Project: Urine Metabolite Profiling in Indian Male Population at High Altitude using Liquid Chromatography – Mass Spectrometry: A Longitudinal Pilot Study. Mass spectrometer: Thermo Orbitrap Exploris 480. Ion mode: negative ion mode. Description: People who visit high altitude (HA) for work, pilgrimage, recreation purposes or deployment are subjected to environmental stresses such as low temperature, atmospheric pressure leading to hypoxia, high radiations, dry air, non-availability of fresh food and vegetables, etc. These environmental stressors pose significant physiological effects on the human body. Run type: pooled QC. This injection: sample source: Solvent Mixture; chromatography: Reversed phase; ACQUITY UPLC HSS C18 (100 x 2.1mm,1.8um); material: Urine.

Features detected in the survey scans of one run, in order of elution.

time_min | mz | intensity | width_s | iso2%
2.44 | 542.1972 | 2.9e6 | 6 | -
2.44 | 348.0686 | 2.4e6 | 12 | -
2.46 | 215.1029 | 1.3e7 | 5 | -
2.46 | 262.9857 | 4.6e6 | 7 | -
2.46 | 384.0453 | 3.0e6 | 8 | -
2.46 | 155.0345 | 2.7e6 | 9 | -
2.48 | 329.0502 | 1.0e7 | 10 | -
2.48 | 175.0606 | 6.2e6 | 7 | -
2.48 | 193.0169 | 3.4e6 | 8 | -
2.48 | 331.0771 | 1.9e6 | 6 | -
2.49 | 148.9727 | 4.7e6 | 7 | -
2.49 | 319.0660 | 3.3e6 | 10 | -
2.49 | 610.1617 | 3.1e6 | 8 | -
2.49 | 301.0918 | 2.7e6 | 7 | -
2.49 | 337.0685 | 2.1e6 | 7 | -
2.51 | 187.0605 | 1.1e7 | 6 | -
2.51 | 187.0241 | 8.3e6 | 3 | -
2.51 | 327.0841 | 6.5e6 | 7 | -
2.51 | 167.0343 | 2.5e6 | 13 | -
2.51 | 246.9908 | 2.3e6 | 7 | -
2.51 | 203.9964 | 2.0e6 | 6 | -
2.53 | 151.0607 | 4.9e6 | 31 | -
2.53 | 252.1457 | 2.5e6 | 6 | -
2.53 | 217.9882 | 2.4e6 | 20 | -
2.53 | 257.1134 | 2.2e6 | 8 | -
2.54 | 188.0922 | 7.8e6 | 11 | -
2.54 | 199.8042 | 7.2e6 | 12 | -
2.54 | 148.9728 | 4.9e6 | 14 | -
2.54 | 381.0344 | 4.8e6 | 8 | -
2.56 | 197.8072 | 1.5e7 | 19 | -
2.56 | 195.8101 | 1.2e7 | 16 | -
2.56 | 162.0225 | 3.3e6 | 14 | -
2.56 | 246.0974 | 2.2e6 | 8 | -
2.58 | 147.0658 | 3.3e6 | 6 | -
2.58 | 193.0347 | 2.4e6 | 12 | -
2.58 | 318.0819 | 1.9e6 | 9 | -
2.59 | 119.0347 | 1.5e7 | 13 | -
2.61 | 285.0605 | 9.4e6 | 10 | -
2.61 | 125.0241 | 7.3e6 | 5 | -
2.61 | 117.0555 | 5.2e6 | 13 | -
2.61 | 473.0602 | 1.9e6 | 5 | -
2.62 | 128.0350 | 1.7e7 | 21 | -
2.62 | 281.1245 | 2.7e6 | 10 | -
2.64 | 301.0554 | 8.2e6 | 11 | -
2.64 | 161.0450 | 6.1e6 | 5 | -
2.64 | 195.0516 | 3.7e6 | 6 | -
2.64 | 387.0602 | 2.6e6 | 5 | -
2.66 | 147.0658 | 3.3e6 | 6 | -
2.66 | 206.9961 | 2.8e6 | 7 | -
2.67 | 328.0663 | 1.1e7 | 9 | -
2.67 | 113.0242 | 1.0e7 | 7 | -
2.67 | 309.1115 | 8.9e6 | 7 | -
2.67 | 273.1082 | 2.0e6 | 9 | -
2.69 | 199.8043 | 7.0e6 | 9 | -
2.69 | 152.0348 | 2.1e6 | 8 | -
2.69 | 417.0706 | 1.9e6 | 5 | -
2.70 | 128.0350 | 1.7e7 | 11 | -
2.70 | 335.0528 | 9.3e6 | 7 | 32
2.70 | 208.9754 | 8.3e6 | 6 | 4
2.70 | 299.0762 | 6.4e6 | 7 | -
2.70 | 295.0925 | 4.9e6 | 14 | -
2.70 | 277.0819 | 4.5e6 | 13 | -
2.70 | 137.0240 | 4.0e6 | 8 | -
2.70 | 246.9908 | 2.0e6 | 8 | -
2.72 | 196.0720 | 4.3e6 | 8 | -
2.74 | 203.0012 | 1.3e7 | 7 | -
2.74 | 516.1022 | 5.1e6 | 6 | -
2.74 | 394.0659 | 2.0e6 | 8 | -
2.75 | 629.1818 | 2.0e6 | 6 | 26
2.77 | 202.0714 | 1.2e7 | 9 | -
2.77 | 332.0756 | 1.1e7 | 7 | 31
2.77 | 168.0296 | 1.0e7 | 4 | -
2.77 | 342.0816 | 5.4e6 | 8 | -
2.77 | 518.0447 | 3.4e6 | 6 | -
2.77 | 112.9854 | 3.3e6 | 34 | -
2.77 | 288.1078 | 3.3e6 | 7 | -
2.77 | 247.0748 | 2.0e6 | 10 | -
2.77 | 249.0970 | 2.0e6 | 12 | -
2.79 | 161.0450 | 1.1e7 | 12 | -
2.79 | 208.9576 | 4.8e6 | 6 | -
2.79 | 275.0697 | 3.5e6 | 7 | -
2.79 | 260.0766 | 3.3e6 | 11 | -
2.79 | 242.0662 | 3.0e6 | 12 | -
2.79 | 543.1131 | 2.8e6 | 5 | -
2.79 | 258.9908 | 2.8e6 | 22 | -
2.79 | 169.0136 | 2.2e6 | 8 | -
2.80 | 166.0503 | 1.5e7 | 6 | -
2.80 | 493.0210 | 5.5e6 | 5 | -
2.80 | 283.0674 | 4.1e6 | 7 | 19
2.80 | 515.0028 | 2.7e6 | 5 | -
2.80 | 247.0065 | 2.0e6 | 6 | -
2.80 | 385.0444 | 2.0e6 | 5 | -
2.82 | 248.9700 | 1.5e7 | 6 | 3
2.82 | 293.0536 | 6.9e6 | 6 | 34
2.82 | 412.0553 | 3.9e6 | 5 | -
2.82 | 173.0449 | 3.7e6 | 9 | -
2.82 | 230.0120 | 3.6e6 | 6 | -
2.82 | 325.9634 | 2.4e6 | 6 | -
2.83 | 119.0347 | 1.2e7 | 9 | -
2.83 | 303.0823 | 4.8e6 | 7 | -
2.83 | 425.0952 | 1.9e6 | 6 | -
2.85 | 126.0306 | 8.7e6 | 66 | -
2.85 | 198.0400 | 4.3e6 | 4 | -
2.85 | 290.0871 | 2.9e6 | 8 | -
2.85 | 234.9909 | 2.4e6 | 7 | -
2.87 | 289.9966 | 1.9e6 | 7 | -
2.88 | 167.0456 | 1.3e7 | 5 | -
2.88 | 173.0813 | 4.7e6 | 11 | -
2.88 | 205.9800 | 4.6e6 | 5 | -
2.90 | 193.0611 | 4.0e6 | 3 | -
2.90 | 181.0711 | 2.8e6 | 84 | -
2.91 | 125.0241 | 1.2e7 | 7 | -
2.91 | 410.9683 | 3.8e6 | 5 | -
2.91 | 432.9500 | 3.3e6 | 6 | -
2.91 | 284.9370 | 3.1e6 | 6 | -
2.91 | 123.0561 | 3.0e6 | 9 | -
2.91 | 123.0085 | 2.1e6 | 10 | -
2.93 | 167.0456 | 1.5e7 | 7 | -
2.93 | 119.0349 | 1.0e7 | 4 | -
2.93 | 456.0260 | 4.8e6 | 6 | -
2.93 | 111.0086 | 4.6e6 | 8 | -
2.93 | 571.1220 | 2.6e6 | 6 | -
2.93 | 777.1098 | 2.5e6 | 5 | -
2.93 | 255.0436 | 2.2e6 | 7 | -
2.93 | 270.1085 | 1.9e6 | 10 | -
2.95 | 243.1341 | 3.2e6 | 14 | -
2.95 | 154.9981 | 2.7e6 | 13 | -
2.95 | 521.1393 | 2.0e6 | 9 | -
2.96 | 128.0350 | 1.4e7 | 10 | -
2.96 | 262.0745 | 6.7e6 | 10 | -
2.96 | 340.0660 | 5.7e6 | 10 | -
2.96 | 204.9868 | 4.4e6 | 12 | -
2.96 | 336.0714 | 3.3e6 | 10 | -
2.96 | 249.0065 | 3.2e6 | 10 | -
2.96 | 314.0507 | 2.8e6 | 9 | -
2.98 | 131.0346 | 5.6e6 | 4 | -
3.00 | 197.8072 | 9.6e6 | 9 | -
3.00 | 159.0657 | 3.5e6 | 38 | -
3.00 | 149.0716 | 2.4e6 | 8 | -
3.01 | 342.0816 | 4.3e6 | 9 | -
3.03 | 161.0814 | 1.7e7 | 6 | -
3.03 | 117.0555 | 8.4e6 | 11 | -
3.03 | 175.0605 | 8.0e6 | 10 | -
3.03 | 206.9960 | 6.2e6 | 8 | -
3.03 | 201.8014 | 2.0e6 | 16 | -
3.04 | 463.1012 | 6.7e6 | 13 | 5
3.04 | 401.1106 | 6.3e6 | 13 | 36
3.04 | 575.1973 | 3.7e6 | 7 | -
3.04 | 731.2757 | 3.5e6 | 12 | -
3.04 | 124.0401 | 2.8e6 | 9 | -
3.04 | 165.0664 | 2.2e6 | 8 | -
3.06 | 175.0609 | 5.1e6 | 6 | -
3.06 | 203.0013 | 2.2e6 | 8 | -
3.06 | 497.1759 | 2.2e6 | 6 | -
3.08 | 232.9752 | 1.6e7 | 3 | -
3.08 | 198.0765 | 2.5e6 | 8 | -
3.08 | 267.0725 | 2.0e6 | 8 | -
3.09 | 243.9912 | 6.9e6 | 7 | 5
3.11 | 599.1168 | 3.5e6 | 5 | -
3.11 | 450.1249 | 2.3e6 | 6 | -
3.12 | 117.0555 | 1.6e7 | 7 | -
3.12 | 195.8101 | 1.1e7 | 9 | -
3.12 | 594.1378 | 2.5e6 | 6 | -
3.12 | 187.0605 | 2.5e6 | 11 | -
3.14 | 317.0647 | 1.8e7 | 8 | 33
3.14 | 197.8072 | 1.5e7 | 13 | -
3.14 | 199.8043 | 8.5e6 | 14 | -
3.14 | 281.0881 | 7.0e6 | 8 | -
3.14 | 515.0706 | 2.9e6 | 5 | -
3.14 | 466.9577 | 2.9e6 | 5 | -
3.14 | 254.9571 | 2.9e6 | 7 | -
3.16 | 149.0465 | 8.0e6 | 8 | -
3.16 | 510.0917 | 5.8e6 | 6 | -
3.16 | 461.9789 | 5.0e6 | 6 | -
3.16 | 182.0274 | 4.2e6 | 4 | -
3.16 | 151.0607 | 4.0e6 | 16 | -
3.16 | 112.0514 | 3.2e6 | 36 | -
3.16 | 129.0190 | 3.2e6 | 11 | -
3.16 | 307.9529 | 3.0e6 | 6 | -
3.16 | 296.0990 | 2.4e6 | 7 | -
3.16 | 483.9607 | 2.1e6 | 7 | -
3.17 | 583.1508 | 2.9e6 | 7 | -
3.17 | 148.0398 | 2.0e6 | 5 | -
3.21 | 230.9959 | 5.2e6 | 9 | -
3.21 | 260.0224 | 4.1e6 | 10 | -
3.21 | 439.0436 | 2.4e6 | 7 | -
3.22 | 210.0399 | 1.0e7 | 9 | -
3.22 | 166.0503 | 3.1e6 | 10 | -
3.22 | 211.0829 | 2.0e6 | 9 | -
3.24 | 119.0347 | 1.1e7 | 15 | -
3.24 | 498.0628 | 3.0e6 | 8 | -
3.24 | 477.0625 | 2.9e6 | 6 | -
3.25 | 261.0064 | 2.7e6 | 9 | -
3.25 | 480.1063 | 2.4e6 | 6 | -
3.25 | 142.0505 | 2.0e6 | 10 | -
3.27 | 317.0502 | 9.2e6 | 8 | -
3.27 | 293.0867 | 8.4e6 | 14 | 28
3.27 | 571.1218 | 6.4e6 | 7 | -
3.27 | 274.0017 | 4.2e6 | 7 | -
3.27 | 286.0557 | 3.4e6 | 8 | -
3.27 | 175.0242 | 2.2e6 | 13 | -
3.27 | 202.0714 | 2.1e6 | 9 | -
3.29 | 539.1255 | 8.1e6 | 7 | 7
3.29 | 338.0869 | 4.3e6 | 7 | -
3.29 | 367.0260 | 2.1e6 | 6 | -
3.29 | 174.0765 | 1.9e6 | 8 | -
3.29 | 289.0853 | 1.9e6 | 11 | -
3.30 | 352.1136 | 4.3e6 | 7 | -
3.30 | 186.0401 | 3.4e6 | 8 | -
3.30 | 615.1478 | 2.8e6 | 5 | -
3.32 | 345.0813 | 1.5e7 | 7 | 2
3.32 | 276.0537 | 1.4e7 | 7 | 4
3.32 | 218.9960 | 1.3e7 | 6 | 5
3.32 | 205.0710 | 4.3e6 | 7 | -
3.32 | 162.0224 | 4.1e6 | 8 | -
3.32 | 153.0188 | 4.1e6 | 16 | -
3.32 | 303.0710 | 4.0e6 | 11 | -
3.32 | 152.0348 | 3.4e6 | 5 | -
3.32 | 264.0901 | 3.3e6 | 7 | -
3.32 | 357.0813 | 3.1e6 | 8 | -
3.32 | 133.0503 | 2.8e6 | 72 | -
3.34 | 119.0347 | 1.1e7 | 11 | -
3.34 | 158.0817 | 1.0e7 | 5 | -
3.34 | 208.0641 | 3.1e6 | 6 | -
3.34 | 500.0784 | 2.7e6 | 5 | -
3.34 | 210.0256 | 2.6e6 | 6 | -
3.35 | 203.0012 | 1.6e7 | 6 | 4
3.35 | 731.0980 | 7.3e6 | 5 | -
3.35 | 212.0015 | 4.5e6 | 6 | -
3.35 | 229.1186 | 4.0e6 | 10 | -
3.37 | 197.8073 | 1.6e7 | 4 | -
3.37 | 263.0220 | 6.3e6 | 14 | -
3.37 | 507.0730 | 5.9e6 | 6 | -
3.39 | 484.0167 | 3.2e6 | 16 | -
3.40 | 230.0195 | 1.0e7 | 16 | -
3.40 | 226.3884 | 2.8e6 | 20 | -
3.40 | 709.0770 | 2.5e6 | 13 | -
3.40 | 714.0328 | 1.9e6 | 13 | -
3.42 | 131.0346 | 1.2e7 | 6 | -
3.42 | 506.0888 | 1.1e7 | 17 | -
3.42 | 231.0117 | 9.6e6 | 14 | -
3.42 | 693.0539 | 6.8e6 | 12 | -
3.42 | 527.1181 | 6.6e6 | 6 | -
3.42 | 296.0990 | 4.5e6 | 8 | -
3.42 | 280.0122 | 3.9e6 | 11 | -
3.42 | 107.0375 | 3.1e6 | 12 | -
3.42 | 162.8385 | 2.6e6 | 18 | -
3.42 | 226.3909 | 2.2e6 | 7 | -
3.42 | 583.1329 | 1.9e6 | 11 | -
3.44 | 758.1373 | 1.1e7 | 6 | 10
3.44 | 220.0641 | 6.2e6 | 11 | -
3.44 | 151.0589 | 3.5e6 | 11 | -
3.44 | 160.8414 | 3.0e6 | 15 | -
3.44 | 694.0459 | 2.7e6 | 10 | -
3.44 | 248.9700 | 2.3e6 | 14 | -
3.44 | 478.0575 | 2.3e6 | 12 | -
3.45 | 327.9790 | 2.2e6 | 18 | -
3.45 | 814.1524 | 2.0e6 | 9 | -
3.47 | 119.0347 | 1.1e7 | 9 | -
3.47 | 761.1009 | 3.6e6 | 6 | -
3.47 | 507.0921 | 2.6e6 | 15 | -
3.47 | 957.1226 | 2.2e6 | 10 | -
3.47 | 164.0347 | 1.9e6 | 13 | -
3.49 | 197.8072 | 1.5e7 | 7 | -
3.49 | 530.0814 | 9.9e6 | 6 | -
3.49 | 574.0897 | 6.8e6 | 16 | -
3.49 | 169.0136 | 2.5e6 | 21 | -
3.50 | 483.0130 | 1.5e7 | 17 | -
3.50 | 299.0622 | 7.0e6 | 7 | -
3.50 | 230.0216 | 4.1e6 | 13 | -
3.50 | 737.1085 | 2.7e6 | 14 | -
3.52 | 131.0346 | 1.4e7 | 10 | -
3.52 | 128.0350 | 1.3e7 | 20 | -
3.54 | 625.1534 | 3.6e6 | 9 | -
3.55 | 515.1069 | 4.6e6 | 5 | -
3.55 | 394.1338 | 3.6e6 | 8 | -
3.55 | 320.0643 | 3.4e6 | 7 | -
3.55 | 109.0292 | 3.2e6 | 4 | -
3.55 | 498.9870 | 2.2e6 | 17 | -
3.55 | 359.0540 | 2.1e6 | 15 | -
3.57 | 234.0431 | 2.5e6 | 9 | -
3.57 | 175.0605 | 2.1e6 | 12 | -
3.59 | 190.9814 | 1.0e7 | 5 | -
3.59 | 181.0500 | 1.9e6 | 9 | -
3.60 | 232.9751 | 1.3e7 | 12 | -
3.60 | 225.0869 | 3.3e6 | 4 | -
3.60 | 425.0645 | 2.4e6 | 9 | -
3.60 | 229.9760 | 2.1e6 | 12 | -
3.60 | 329.0866 | 2.0e6 | 8 | -
3.62 | 220.9918 | 4.2e6 | 5 | -
3.62 | 259.1288 | 2.3e6 | 8 | -
3.64 | 119.0347 | 1.1e7 | 16 | -
3.64 | 188.9808 | 2.1e6 | 7 | -
3.65 | 109.0293 | 1.2e7 | 6 | -
3.65 | 642.1270 | 1.0e7 | 4 | -
3.65 | 143.0345 | 5.5e6 | 9 | -
3.65 | 873.1462 | 4.1e6 | 4 | -
3.65 | 631.1111 | 2.8e6 | 5 | -
3.65 | 189.9850 | 2.7e6 | 17 | -
3.67 | 128.0352 | 1.0e7 | 4 | -
3.67 | 338.0869 | 3.2e6 | 8 | -
3.67 | 248.0588 | 2.4e6 | 6 | -
3.67 | 420.0049 | 2.2e6 | 10 | -
3.67 | 601.1007 | 2.0e6 | 5 | -
3.67 | 371.0968 | 2.0e6 | 5 | -
3.67 | 450.0153 | 2.0e6 | 10 | -
3.69 | 153.0188 | 1.7e7 | 8 | -
3.69 | 417.1386 | 5.2e6 | 6 | -
3.69 | 664.1530 | 2.7e6 | 8 | -
3.69 | 275.9974 | 2.0e6 | 14 | -
3.70 | 433.1334 | 7.7e6 | 7 | -
3.70 | 341.0865 | 6.0e6 | 7 | -
3.70 | 188.9893 | 4.6e6 | 9 | -
3.70 | 321.0815 | 4.1e6 | 8 | -
3.70 | 188.9925 | 2.4e6 | 9 | -
3.70 | 181.0976 | 2.3e6 | 6 | -
3.70 | 652.1895 | 2.2e6 | 6 | -
3.74 | 190.9814 | 1.7e7 | 14 | -
3.74 | 126.0306 | 7.9e6 | 5 | -
3.74 | 303.0710 | 6.7e6 | 7 | -
3.74 | 213.0873 | 2.0e6 | 5 | -
3.75 | 117.0555 | 8.3e6 | 6 | -
3.75 | 512.1864 | 3.9e6 | 5 | -
3.75 | 142.0505 | 3.3e6 | 6 | -
3.75 | 437.2124 | 2.3e6 | 5 | -
3.77 | 109.0293 | 1.1e7 | 6 | -
3.77 | 498.2075 | 6.2e6 | 4 | -
3.77 | 116.0714 | 6.1e6 | 7 | -
3.77 | 190.9898 | 3.9e6 | 9 | -
3.77 | 499.1008 | 3.0e6 | 5 | -
3.79 | 529.1654 | 9.2e6 | 5 | -
3.79 | 510.1167 | 5.8e6 | 5 | -
3.79 | 595.1759 | 5.5e6 | 5 | -
3.79 | 809.2704 | 4.9e6 | 5 | -
3.79 | 145.0614 | 4.6e6 | 10 | -
3.79 | 273.0969 | 2.8e6 | 5 | -
3.79 | 263.0584 | 2.7e6 | 5 | -
3.79 | 159.0769 | 2.4e6 | 6 | -
3.79 | 760.1848 | 2.1e6 | 5 | -
3.79 | 469.0904 | 1.9e6 | 6 | -
3.80 | 623.1705 | 1.0e7 | 5 | -
3.80 | 475.1563 | 7.4e6 | 4 | -
3.80 | 194.0451 | 2.5e6 | 18 | -
3.80 | 370.1352 | 2.4e6 | 4 | -
3.82 | 230.9959 | 4.8e6 | 8 | -
3.82 | 245.1133 | 3.9e6 | 7 | -
3.82 | 275.1126 | 3.9e6 | 5 | -
3.82 | 187.0606 | 3.7e6 | 6 | -
3.82 | 329.0801 | 3.3e6 | 6 | -
3.82 | 227.1028 | 3.3e6 | 7 | -
3.82 | 539.1245 | 3.1e6 | 4 | -
3.82 | 687.1388 | 2.1e6 | 5 | -
3.84 | 458.0809 | 2.8e6 | 4 | -
3.84 | 217.0709 | 1.9e6 | 9 | -
3.85 | 119.0347 | 9.4e6 | 13 | -
3.85 | 125.0241 | 4.0e6 | 10 | -
3.85 | 355.0881 | 3.9e6 | 5 | -
3.85 | 288.1442 | 3.4e6 | 5 | -
3.85 | 249.0064 | 3.3e6 | 8 | -
3.87 | 483.1965 | 8.9e6 | 4 | -
3.87 | 477.1231 | 8.8e6 | 5 | 5
3.87 | 231.0865 | 4.4e6 | 5 | -
3.87 | 377.1075 | 2.5e6 | 7 | -
3.87 | 538.1182 | 2.2e6 | 4 | -
3.89 | 308.0764 | 3.6e6 | 6 | -
3.89 | 372.0920 | 2.9e6 | 5 | -
3.89 | 164.0347 | 2.5e6 | 11 | -
3.89 | 273.1081 | 2.4e6 | 6 | -
3.89 | 266.0694 | 2.4e6 | 8 | -
3.90 | 389.0975 | 1.5e7 | 4 | -
3.90 | 425.1913 | 9.7e6 | 4 | -
3.90 | 411.0793 | 7.6e6 | 5 | -
3.90 | 150.0556 | 7.5e6 | 7 | -
3.90 | 461.1677 | 6.9e6 | 5 | 27
3.90 | 189.0761 | 5.5e6 | 5 | -
3.90 | 252.0980 | 4.4e6 | 5 | -
3.90 | 815.2963 | 3.7e6 | 4 | -
3.90 | 293.0326 | 3.6e6 | 6 | -
3.90 | 278.0693 | 3.1e6 | 7 | -
3.90 | 293.1496 | 2.9e6 | 5 | -
3.90 | 101.0072 | 2.8e6 | 6 | -
3.90 | 176.9857 | 2.7e6 | 10 | -
3.90 | 216.0869 | 2.3e6 | 7 | -
3.90 | 337.1394 | 2.1e6 | 4 | -
3.90 | 357.0814 | 2.0e6 | 5 | -
3.90 | 252.0035 | 1.9e6 | 7 | -
3.92 | 313.0917 | 7.3e6 | 5 | -
3.92 | 203.0012 | 2.8e6 | 7 | -
3.92 | 359.1557 | 2.5e6 | 6 | -
3.92 | 286.0380 | 2.5e6 | 5 | -
3.93 | 587.2435 | 7.8e6 | 4 | -
3.93 | 274.0922 | 4.9e6 | 5 | -
3.93 | 782.2961 | 3.7e6 | 4 | -
3.93 | 149.0239 | 3.7e6 | 8 | -
3.93 | 573.1316 | 2.2e6 | 4 | -
3.93 | 170.9675 | 2.1e6 | 14 | -
3.95 | 128.0350 | 1.1e7 | 14 | -
3.95 | 175.0241 | 7.4e6 | 7 | -
3.95 | 318.0277 | 7.0e6 | 6 | -
3.95 | 113.0242 | 4.4e6 | 6 | -
